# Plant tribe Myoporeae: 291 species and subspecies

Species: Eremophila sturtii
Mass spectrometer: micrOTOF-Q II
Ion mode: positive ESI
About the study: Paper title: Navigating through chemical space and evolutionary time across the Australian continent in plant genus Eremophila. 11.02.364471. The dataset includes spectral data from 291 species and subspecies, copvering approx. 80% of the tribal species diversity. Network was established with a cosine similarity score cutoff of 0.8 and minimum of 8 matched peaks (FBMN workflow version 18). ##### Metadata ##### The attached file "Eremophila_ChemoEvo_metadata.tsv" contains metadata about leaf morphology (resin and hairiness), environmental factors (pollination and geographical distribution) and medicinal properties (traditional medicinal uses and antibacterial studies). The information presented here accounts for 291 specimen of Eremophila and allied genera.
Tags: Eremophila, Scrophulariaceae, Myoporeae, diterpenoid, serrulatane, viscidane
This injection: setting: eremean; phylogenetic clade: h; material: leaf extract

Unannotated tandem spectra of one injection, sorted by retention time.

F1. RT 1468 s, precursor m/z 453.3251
233.154:100 203.180:37 215.142:34 221.190:33 187.147:17 201.164:17 234.157:13 204.180:8 109.102:7 145.102:7 216.141:7 105.069:5 222.193:4 202.184:4

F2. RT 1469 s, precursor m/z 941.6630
233.153:100 453.340:67 234.157:21 251.165:20 221.191:18 454.334:13 451.331:5 452.323:4 252.152:4

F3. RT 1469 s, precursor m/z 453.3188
233.153:100 221.192:35 203.181:30 215.142:29 201.163:18 234.157:15 187.149:12 145.101:12 216.148:10 202.165:10 222.193:7 204.187:7 188.150:6 147.116:6 109.099:6 177.091:5

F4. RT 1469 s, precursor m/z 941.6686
233.154:100 453.337:56 251.168:19 454.346:17 234.157:17 452.328:11 221.190:8 451.314:8 252.164:6 473.296:5 471.356:4

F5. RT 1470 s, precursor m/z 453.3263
233.153:100 215.143:41 203.179:40 221.191:33 234.156:21 187.149:19 201.164:15 202.170:10 204.183:8 222.197:8 216.142:8 145.101:6 109.102:5 147.115:5 188.152:4 93.071:4

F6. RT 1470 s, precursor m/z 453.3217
233.153:100 203.179:44 221.191:30 215.144:30 187.148:20 234.162:17 201.167:16 204.185:9 216.145:9 145.102:6 131.087:6 147.118:5 222.193:5 95.086:5 177.092:5 202.172:4 107.083:4

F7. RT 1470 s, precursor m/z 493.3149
493.322:100 273.144:69 491.318:15 274.156:13 255.132:8 255.164:7 292.179:6 179.108:5 161.123:5

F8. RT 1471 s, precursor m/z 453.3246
233.153:100 215.142:34 221.190:32 203.181:32 201.164:17 234.158:16 187.152:14 145.099:11 109.100:10 216.146:9 204.187:8 95.085:6 222.194:6 147.111:5 219.173:4

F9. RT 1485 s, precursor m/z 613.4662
335.259:100 595.483:90 123.118:59 219.174:58 109.098:57 147.113:56 163.147:55 149.142:51 337.278:50 259.211:49 333.247:49 261.227:39 389.296:39 598.529:37 596.490:34

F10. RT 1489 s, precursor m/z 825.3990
793.388:100 794.399:27

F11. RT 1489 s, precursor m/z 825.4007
793.393:100 794.412:56 794.327:31

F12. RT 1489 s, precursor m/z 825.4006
793.400:100 794.450:75 794.375:35

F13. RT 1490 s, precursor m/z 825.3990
793.448:100 793.385:93 793.540:51 794.375:39 517.312:35 661.523:34

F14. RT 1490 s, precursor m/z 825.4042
825.416:100 793.402:7 794.387:4 538.428:2

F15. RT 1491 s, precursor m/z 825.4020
793.405:100 794.392:66 795.350:54 277.219:40 473.251:35

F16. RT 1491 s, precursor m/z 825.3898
794.397:100 793.401:95 823.591:49 794.491:48

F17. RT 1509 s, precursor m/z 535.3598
151.100:100

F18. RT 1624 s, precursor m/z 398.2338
398.240:100 398.371:4
